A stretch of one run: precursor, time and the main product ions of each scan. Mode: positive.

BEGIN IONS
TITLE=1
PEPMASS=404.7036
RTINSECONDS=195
75.0169 85
132.1004 73
204.0775 83
211.0920 83
253.0704 69
261.1770 63
263.0769 83
272.1409 100
318.0270 69
369.0320 90
384.1375 63
388.2336 79
402.7448 98
404.7068 98
END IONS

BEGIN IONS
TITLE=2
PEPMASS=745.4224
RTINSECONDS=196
169.1413 28
212.1394 26
282.1841 29
282.8651 26
512.3584 20
556.7974 45
575.0838 24
578.9727 20
643.1088 30
644.2946 29
690.9070 19
715.4352 31
742.8395 22
745.4135 100
END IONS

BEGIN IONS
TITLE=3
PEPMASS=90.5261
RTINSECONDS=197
79.0175 62
79.0312 23
88.0235 100
88.5227 23
90.5260 47
END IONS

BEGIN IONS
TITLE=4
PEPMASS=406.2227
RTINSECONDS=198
89.0587 9
132.0752 7
155.1026 9
166.0874 9
168.1005 11
253.1052 8
283.7354 8
298.9700 11
336.1432 8
387.1097 9
396.2255 8
403.7139 16
404.2589 15
406.2172 100
END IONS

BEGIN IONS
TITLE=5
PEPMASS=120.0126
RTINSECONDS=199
78.9870 32
104.0080 26
112.5390 42
120.0103 100
END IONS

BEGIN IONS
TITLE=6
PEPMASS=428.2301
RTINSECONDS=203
88.0443 25
91.0783 25
200.9414 22
241.0542 27
256.9322 24
277.0546 29
292.8935 23
319.1557 23
334.9990 24
362.6750 28
408.9910 30
425.8616 22
426.2594 28
428.2343 100
END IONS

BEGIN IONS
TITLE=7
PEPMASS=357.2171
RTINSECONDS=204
135.0841 19
143.0935 31
182.0585 22
202.1028 30
223.1355 20
247.0822 25
250.1529 67
251.1559 26
254.2216 22
254.9120 20
311.0396 22
329.2038 21
331.3762 26
357.2155 100
END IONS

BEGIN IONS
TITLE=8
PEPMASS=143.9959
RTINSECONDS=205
103.9493 33
121.9664 43
122.0164 70
122.0299 41
124.9734 35
125.9865 100
126.9511 21
126.9892 32
133.9792 34
END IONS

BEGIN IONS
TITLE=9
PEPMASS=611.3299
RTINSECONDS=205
443.0150 50
459.1631 46
512.0748 44
553.7886 55
556.0750 48
597.2716 50
600.3426 44
601.3469 50
601.9567 46
608.3170 100
608.4543 53
609.3044 69
609.3573 52
611.3259 87
END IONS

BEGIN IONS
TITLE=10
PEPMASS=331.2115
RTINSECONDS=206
120.0840 23
199.0262 20
205.1301 14
223.0909 18
230.9055 21
255.0391 17
265.9168 15
296.0165 22
300.9334 24
307.7233 23
307.8000 15
329.1872 16
329.2416 17
331.2090 100
END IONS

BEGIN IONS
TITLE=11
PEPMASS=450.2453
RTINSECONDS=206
177.1172 41
210.1165 38
221.1444 40
227.0983 34
227.1342 37
254.1442 32
331.2169 31
341.2346 30
371.1249 32
407.0991 37
416.7098 37
435.2090 48
439.7558 38
450.2459 100
END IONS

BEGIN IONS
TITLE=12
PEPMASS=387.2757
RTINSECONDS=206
120.0819 24
125.8956 37
156.1919 35
178.1217 31
183.1012 23
196.1356 33
198.1462 24
205.1332 100
206.1375 26
295.1035 36
327.1177 22
327.2221 30
370.2404 22
382.9651 24
END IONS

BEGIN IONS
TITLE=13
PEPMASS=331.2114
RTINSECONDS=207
113.0671 7
115.0702 8
222.0759 7
235.0522 8
244.9732 8
251.0935 9
252.0462 8
258.9094 8
285.0802 8
289.1309 10
299.9025 9
326.7471 8
328.8536 8
331.2094 100
END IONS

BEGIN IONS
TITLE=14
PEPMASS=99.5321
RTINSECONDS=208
79.0206 98
88.0219 94
97.0307 100
END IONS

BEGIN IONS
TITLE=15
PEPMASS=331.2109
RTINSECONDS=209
187.9556 26
243.1804 15
268.9382 36
271.0984 21
276.8958 20
287.1290 19
291.9142 25
292.0161 16
303.1143 22
310.9132 33
329.1964 13
331.2074 100
END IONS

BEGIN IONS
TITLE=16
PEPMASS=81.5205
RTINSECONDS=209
78.8969 40
79.0185 100
79.1586 12
END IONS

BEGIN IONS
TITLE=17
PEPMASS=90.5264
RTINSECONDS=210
78.4841 32
79.0155 45
87.0061 38
88.0225 100
88.4498 12
88.8074 10
90.5288 29
END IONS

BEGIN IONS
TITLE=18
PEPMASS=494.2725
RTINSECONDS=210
104.8679 43
133.1402 36
207.8595 31
257.1940 30
262.1198 30
277.2072 31
316.8613 31
360.9654 46
399.8126 31
407.2437 30
442.8644 50
461.2667 45
492.2563 32
494.2747 100
END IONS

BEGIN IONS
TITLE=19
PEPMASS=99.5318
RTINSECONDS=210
81.5206 45
88.0234 100
90.5288 42
END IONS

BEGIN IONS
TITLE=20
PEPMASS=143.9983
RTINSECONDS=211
103.9554 24
111.0355 36
121.9642 64
122.0185 100
122.0492 30
125.9840 52
135.0379 34
END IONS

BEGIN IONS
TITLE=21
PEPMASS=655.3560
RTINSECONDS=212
89.0606 32
156.9858 33
226.1252 31
313.1090 33
324.1067 31
338.6932 32
484.9101 34
523.3109 43
566.7012 34
651.6862 42
652.3667 46
652.8443 40
653.3729 33
655.3500 100
END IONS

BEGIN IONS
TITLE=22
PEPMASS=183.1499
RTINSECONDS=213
101.9474 30
123.0818 28
138.0544 35
141.9538 79
142.9531 25
142.9831 54
143.9978 47
156.1386 100
159.9677 25
160.0733 39
160.9729 29
167.0063 32
168.9602 37
183.1528 52
END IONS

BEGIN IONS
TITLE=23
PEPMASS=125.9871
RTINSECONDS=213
81.0776 92
84.9570 100
92.0260 80
END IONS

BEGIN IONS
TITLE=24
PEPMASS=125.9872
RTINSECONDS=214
84.9615 100
97.9884 34
102.9681 37
116.0023 48
END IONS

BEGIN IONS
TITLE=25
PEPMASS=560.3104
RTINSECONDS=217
136.0821 61
182.0637 52
182.1845 49
207.1316 44
208.1031 51
221.1403 57
316.1324 75
405.3870 47
443.1610 60
455.1060 48
529.7497 61
546.5201 49
549.8169 49
560.3059 100
END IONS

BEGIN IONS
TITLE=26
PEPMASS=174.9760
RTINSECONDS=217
107.9058 47
107.9657 57
116.9768 39
132.0614 31
139.0775 65
151.0106 40
153.9676 48
156.0724 48
156.9660 56
158.0008 75
171.0268 34
174.9724 100
END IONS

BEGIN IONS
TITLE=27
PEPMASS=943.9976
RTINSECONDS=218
107.9657 15
233.0530 17
453.2834 12
473.1568 18
488.2747 15
586.7219 12
619.7252 14
651.3556 12
680.7238 14
741.1160 12
788.9641 16
836.5937 14
921.9949 12
943.9927 100
END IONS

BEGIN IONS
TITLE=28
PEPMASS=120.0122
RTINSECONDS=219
78.9852 24
101.9474 18
115.0040 25
120.0095 100
END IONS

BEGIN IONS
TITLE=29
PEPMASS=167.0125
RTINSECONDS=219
84.9610 39
121.9634 29
125.9624 31
125.9866 100
143.9969 34
149.0059 41
149.1176 23
149.9615 15
156.9408 33
165.0918 28
END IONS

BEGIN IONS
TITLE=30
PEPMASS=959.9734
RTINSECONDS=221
144.0658 24
340.2249 23
481.4476 20
601.1906 23
656.6559 24
692.8843 27
715.6212 20
717.2343 24
755.8129 21
837.6818 21
841.2661 26
893.9611 25
949.6474 40
959.9625 100
END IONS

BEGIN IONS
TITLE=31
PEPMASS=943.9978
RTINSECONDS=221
343.1648 22
353.0961 16
408.4444 22
557.0789 16
733.1679 17
772.3937 22
773.6103 22
799.3784 17
819.2831 16
869.7523 17
930.4393 25
941.6721 31
941.9223 17
943.9945 100
END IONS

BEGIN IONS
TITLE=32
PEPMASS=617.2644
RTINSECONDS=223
89.0586 85
121.0623 73
131.0667 95
144.0752 100
168.0900 78
177.1050 81
208.0313 85
294.0757 90
423.7831 90
473.9270 83
488.7757 86
505.4707 78
570.9744 100
599.1869 78
END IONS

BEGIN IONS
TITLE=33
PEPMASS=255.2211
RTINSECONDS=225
97.0966 15
117.0887 19
122.8436 16
123.1171 11
128.0267 15
163.1579 18
173.1873 18
184.1603 13
219.1368 15
219.2095 14
233.0380 16
233.1048 26
236.9404 13
255.2219 100
END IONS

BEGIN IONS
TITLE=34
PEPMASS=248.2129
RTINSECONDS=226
123.1149 13
124.1233 11
135.0527 24
136.0590 18
178.9987 11
192.9619 12
216.0826 16
225.9936 14
226.9543 14
244.9577 9
248.2100 100
END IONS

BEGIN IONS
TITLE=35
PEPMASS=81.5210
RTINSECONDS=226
79.0150 100
END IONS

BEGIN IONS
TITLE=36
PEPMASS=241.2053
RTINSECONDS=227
84.0776 11
95.0845 11
111.0836 11
123.1147 18
123.1302 12
140.1455 13
157.9814 9
163.1273 12
164.0430 13
165.0661 11
167.1809 10
184.0953 12
206.9254 16
241.2035 100
END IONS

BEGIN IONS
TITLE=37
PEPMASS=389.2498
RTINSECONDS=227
101.0556 32
135.0562 30
149.0203 33
184.0090 26
305.2333 31
328.0315 36
342.1899 24
347.1496 32
348.0757 31
353.9295 44
356.1030 29
387.1756 25
387.2382 25
389.2493 100
END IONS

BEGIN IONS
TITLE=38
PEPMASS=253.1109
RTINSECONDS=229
111.0815 17
121.1016 17
125.1044 28
153.0200 29
153.0434 21
170.0480 30
177.1028 36
178.1018 17
179.1475 20
206.9626 16
214.0494 16
234.1259 19
234.9666 24
253.1118 100
END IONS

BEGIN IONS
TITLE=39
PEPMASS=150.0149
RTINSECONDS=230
110.0108 15
131.3833 32
132.9633 30
139.5610 100
150.0140 54
END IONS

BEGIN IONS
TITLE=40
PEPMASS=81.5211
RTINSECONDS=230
79.0185 100
79.0453 23
80.0190 15
END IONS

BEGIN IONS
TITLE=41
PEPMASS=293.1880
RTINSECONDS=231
76.0123 11
105.0654 11
115.9572 12
125.0689 11
179.0970 11
181.0612 100
182.0605 10
212.0899 10
217.0102 14
240.9152 12
250.9737 9
255.0483 10
274.1311 14
282.3365 11
END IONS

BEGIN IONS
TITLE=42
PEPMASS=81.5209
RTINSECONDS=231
79.0179 100
79.2275 19
END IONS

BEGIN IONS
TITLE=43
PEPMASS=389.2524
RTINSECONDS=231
135.0562 23
184.1251 20
227.1040 20
227.1280 26
275.1213 20
279.1540 21
294.9187 23
299.0935 22
300.1848 25
336.0913 21
338.0417 21
351.9270 27
387.2328 19
389.2505 100
END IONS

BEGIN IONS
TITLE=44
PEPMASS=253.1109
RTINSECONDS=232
101.0939 16
114.0982 6
120.1363 5
125.1037 7
153.0209 12
167.1450 4
170.0498 15
171.0268 4
172.0462 11
177.1031 20
194.0879 4
204.0603 5
246.9194 5
253.1095 100
END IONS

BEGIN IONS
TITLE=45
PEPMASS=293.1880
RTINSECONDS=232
94.0479 19
123.0575 17
171.1387 15
180.1340 19
181.0592 100
182.0652 44
214.9147 16
215.0255 24
233.1442 23
251.0935 17
251.1628 24
258.0141 28
261.0097 30
293.1890 63
END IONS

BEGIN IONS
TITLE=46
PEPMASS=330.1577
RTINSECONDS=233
120.0338 40
204.8850 39
208.1213 62
213.1427 43
263.9064 30
265.0449 43
266.9002 40
270.1822 37
294.9154 37
305.7133 43
313.1458 73
313.2461 30
325.0990 31
330.1596 100
END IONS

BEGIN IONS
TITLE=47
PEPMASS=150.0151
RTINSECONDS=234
94.0480 49
110.9769 31
122.0228 44
128.0200 31
132.0026 100
150.0128 34
END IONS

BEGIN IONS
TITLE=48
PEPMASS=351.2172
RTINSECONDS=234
203.1098 19
230.9237 20
270.9185 16
302.0351 5
308.9002 15
309.0261 13
311.1905 16
312.0402 4
318.3038 27
331.1481 16
333.2143 9
344.8778 5
351.2151 100
END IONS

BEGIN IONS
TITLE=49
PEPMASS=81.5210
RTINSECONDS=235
79.0171 100
END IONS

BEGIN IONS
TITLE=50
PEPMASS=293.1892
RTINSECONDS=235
129.9671 34
136.9187 34
161.0587 39
166.0925 43
181.0598 100
193.0172 37
235.1254 33
236.1390 36
244.9483 45
246.1326 33
250.9865 24
288.7929 54
289.9534 46
END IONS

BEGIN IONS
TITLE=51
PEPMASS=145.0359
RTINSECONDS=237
84.9609 35
85.8835 21
97.0279 25
103.0487 22
103.9576 60
121.9647 100
122.0177 52
123.0309 37
123.9858 35
126.9554 38
131.8694 24
131.9621 54
145.0391 29
END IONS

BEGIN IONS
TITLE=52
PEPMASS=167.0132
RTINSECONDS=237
78.8880 29
84.9647 29
97.9903 24
102.9700 27
122.0732 28
124.0035 11
125.9849 100
126.9868 30
143.9961 18
154.0860 29
162.0090 36
165.0584 43
END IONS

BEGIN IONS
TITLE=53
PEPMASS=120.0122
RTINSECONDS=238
96.9985 29
103.0528 37
108.0442 48
120.0123 100
END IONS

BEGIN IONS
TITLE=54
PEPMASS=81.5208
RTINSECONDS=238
79.0180 100
END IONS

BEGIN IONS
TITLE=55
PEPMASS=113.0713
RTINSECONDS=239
86.0600 99
99.0306 57
107.9451 51
113.0679 100
END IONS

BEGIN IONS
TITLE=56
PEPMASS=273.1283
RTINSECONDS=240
151.1548 93
153.0164 70
168.0487 75
170.0490 90
172.0401 59
183.1737 75
193.0502 69
194.9478 70
197.1114 74
204.9875 64
213.0613 100
250.1080 62
251.2258 62
256.1962 100
END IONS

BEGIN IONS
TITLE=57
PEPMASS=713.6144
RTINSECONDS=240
128.9509 14
170.0502 13
177.1022 42
178.1003 15
253.1115 100
254.1084 69
255.1126 15
297.0695 16
336.1684 13
338.1587 15
560.3316 14
578.2917 15
586.3220 16
711.0577 14
END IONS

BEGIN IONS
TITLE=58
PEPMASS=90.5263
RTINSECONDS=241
79.0174 49
80.0190 30
87.9826 33
88.0236 100
88.0834 17
END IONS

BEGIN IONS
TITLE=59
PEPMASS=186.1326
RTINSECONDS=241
75.0254 19
128.9509 28
145.0101 18
145.1012 24
149.0932 23
153.0582 28
160.0379 20
163.0435 21
163.1136 100
164.1125 22
167.0395 20
170.0917 21
178.1454 22
181.1251 22
END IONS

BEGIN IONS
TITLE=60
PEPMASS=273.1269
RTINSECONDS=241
158.9654 81
167.1244 58
169.0971 85
172.0447 61
179.9951 75
187.0050 75
197.1167 85
210.9588 61
224.1821 76
232.9375 83
233.9129 71
235.1191 100
242.1175 73
252.0207 53
END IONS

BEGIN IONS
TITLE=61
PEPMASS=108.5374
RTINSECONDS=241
87.0004 40
89.5040 51
95.5175 61
98.5102 100
END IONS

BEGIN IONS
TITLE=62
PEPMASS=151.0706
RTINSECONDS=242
90.9796 53
96.0801 58
104.0079 91
107.0830 100
110.0025 64
120.9594 11
121.0163 60
128.0221 87
132.0042 32
134.9776 85
140.0595 100
144.1205 89
END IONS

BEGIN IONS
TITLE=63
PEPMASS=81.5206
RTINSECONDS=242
79.0205 100
79.5145 87
END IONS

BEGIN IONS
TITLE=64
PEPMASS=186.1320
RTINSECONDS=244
80.9093 53
95.0846 42
97.9726 53
114.8974 62
127.0967 72
128.1100 47
145.0150 39
145.1032 47
146.1092 58
161.9914 56
163.1162 100
164.1145 36
180.0112 49
181.1286 61
END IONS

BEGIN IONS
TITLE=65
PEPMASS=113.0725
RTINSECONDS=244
86.0615 49
87.0617 50
90.0222 45
95.0866 13
101.0158 45
102.0036 39
113.0746 100
END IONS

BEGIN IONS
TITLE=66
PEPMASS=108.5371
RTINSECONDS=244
95.5118 48
97.5164 44
97.5734 35
97.9923 44
98.5110 100
END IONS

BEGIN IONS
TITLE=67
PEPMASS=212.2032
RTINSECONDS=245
81.9143 20
82.0278 20
100.0626 18
107.0482 26
123.0046 25
131.9239 20
143.9942 33
155.1408 17
158.0541 15
177.1357 14
190.0912 24
195.1647 21
196.9441 15
212.2011 100
END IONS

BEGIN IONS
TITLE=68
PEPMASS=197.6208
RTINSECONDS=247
102.0880 31
115.9551 29
116.9767 38
129.0458 38
138.0824 28
152.0364 28
156.9592 35
158.0064 22
158.9629 25
174.9743 100
176.0149 29
177.1196 34
186.1094 61
195.1172 31
END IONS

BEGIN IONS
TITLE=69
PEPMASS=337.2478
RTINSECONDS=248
108.0112 21
126.0507 34
212.2047 38
231.1532 21
251.0399 19
253.0576 19
279.2455 38
286.0952 18
291.2008 16
292.2063 18
316.1285 19
317.2044 19
330.9488 19
337.2497 100
END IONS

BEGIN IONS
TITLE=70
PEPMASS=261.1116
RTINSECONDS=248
195.2256 39
200.9188 41
220.9659 17
228.1994 16
256.9609 44
261.1106 100
END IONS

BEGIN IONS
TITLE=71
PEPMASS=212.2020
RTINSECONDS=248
95.0865 34
108.9600 31
125.9930 31
137.1306 26
143.9941 26
144.0275 21
159.0432 39
178.9933 25
187.0948 18
197.1525 50
200.7864 31
212.2000 100
END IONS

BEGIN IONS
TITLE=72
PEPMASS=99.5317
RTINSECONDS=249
79.0170 75
97.0272 100
98.0258 88
END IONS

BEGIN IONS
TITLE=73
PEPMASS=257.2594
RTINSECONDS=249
113.0819 37
154.0541 40
165.2095 20
179.2303 9
193.1942 22
209.1518 35
212.2010 100
213.2038 27
238.0961 24
257.2602 97
END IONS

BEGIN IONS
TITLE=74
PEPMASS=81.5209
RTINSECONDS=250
79.0164 100
79.9276 10
END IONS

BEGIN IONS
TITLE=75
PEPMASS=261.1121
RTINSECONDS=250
140.8800 31
142.0178 30
180.9465 31
183.0474 42
187.0460 29
200.9303 38
206.9572 28
218.8513 32
218.9485 36
221.0429 28
237.9549 31
239.0115 32
245.0200 34
261.1101 100
END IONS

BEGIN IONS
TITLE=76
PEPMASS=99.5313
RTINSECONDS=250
87.0021 73
88.0242 100
97.0266 62
END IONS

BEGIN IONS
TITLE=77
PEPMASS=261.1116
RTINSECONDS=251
99.0722 16
125.0312 19
196.1717 17
209.0280 16
213.1166 17
214.2097 14
216.0154 13
217.9871 20
220.9393 14
231.1140 17
236.9343 15
254.9469 17
259.2679 16
261.1095 100
END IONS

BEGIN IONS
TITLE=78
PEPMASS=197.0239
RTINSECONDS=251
124.8933 24
138.9579 27
157.0929 15
157.9616 34
162.9548 33
164.0916 39
171.9750 28
174.9713 100
175.0796 44
176.0150 34
184.0605 36
194.9868 33
END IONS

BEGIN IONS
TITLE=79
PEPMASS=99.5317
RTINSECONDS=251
88.0219 77
89.0268 74
97.0300 100
END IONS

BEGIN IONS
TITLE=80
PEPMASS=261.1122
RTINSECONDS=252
107.9678 10
170.9228 9
172.9636 7
212.9220 7
214.2387 7
217.9635 7
219.0365 8
221.9396 11
224.1644 10
238.9743 7
239.9685 9
244.9264 9
259.1462 9
261.1107 100
END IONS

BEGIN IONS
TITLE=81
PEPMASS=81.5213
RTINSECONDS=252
79.0179 100
79.5128 47
END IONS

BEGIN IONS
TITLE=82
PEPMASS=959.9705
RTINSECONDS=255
293.1657 12
327.2036 12
622.7339 15
727.2285 12
744.2593 13
783.2480 14
795.7098 12
814.5414 12
817.2104 17
885.1691 16
952.7441 12
955.2566 16
956.7816 15
959.9618 100
END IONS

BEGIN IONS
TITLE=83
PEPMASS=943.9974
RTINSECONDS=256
163.0764 67
186.1220 64
250.1613 98
328.8244 66
383.2019 64
405.1384 66
444.2332 61
489.1800 59
526.2668 64
611.7790 59
732.1009 80
909.0138 100
936.3379 71
941.7255 77
END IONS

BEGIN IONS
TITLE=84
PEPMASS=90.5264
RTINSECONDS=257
79.0177 100
79.5003 15
79.5199 26
80.2487 6
81.5204 33
88.0214 79
88.5220 28
END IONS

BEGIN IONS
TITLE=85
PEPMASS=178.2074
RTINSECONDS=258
132.0018 21
139.9794 15
141.9393 14
154.9314 5
165.0047 14
178.2065 100
END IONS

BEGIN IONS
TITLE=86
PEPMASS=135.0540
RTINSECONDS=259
77.9107 12
135.0532 100
END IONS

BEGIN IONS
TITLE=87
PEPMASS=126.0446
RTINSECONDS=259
84.9571 71
97.9903 79
110.9726 88
112.0248 31
114.1333 62
117.9619 100
END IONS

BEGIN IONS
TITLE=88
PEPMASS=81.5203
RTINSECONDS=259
79.0184 100
END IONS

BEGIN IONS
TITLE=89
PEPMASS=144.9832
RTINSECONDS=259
84.9571 32
121.9659 100
122.0198 86
123.8331 25
127.0474 36
131.9597 30
133.0093 56
144.9842 81
END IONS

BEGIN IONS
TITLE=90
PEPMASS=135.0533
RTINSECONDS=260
74.9411 16
75.8864 20
88.0630 17
107.9492 10
121.1061 16
135.0533 100
END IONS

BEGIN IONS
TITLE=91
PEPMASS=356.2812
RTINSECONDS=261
136.0567 27
221.1463 30
241.1469 21
255.2009 33
284.1340 24
287.1121 23
288.9179 41
308.8860 49
313.1511 41
328.9186 38
335.8623 27
354.1731 26
354.2030 33
356.2821 100
END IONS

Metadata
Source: Homo sapiens
Acquired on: maXis
Sample: method: C18 reverse phase, ESI positive, maXis; extract: ethanol-water (1:1); clinical group: healthy; material: hand skin swab
Project: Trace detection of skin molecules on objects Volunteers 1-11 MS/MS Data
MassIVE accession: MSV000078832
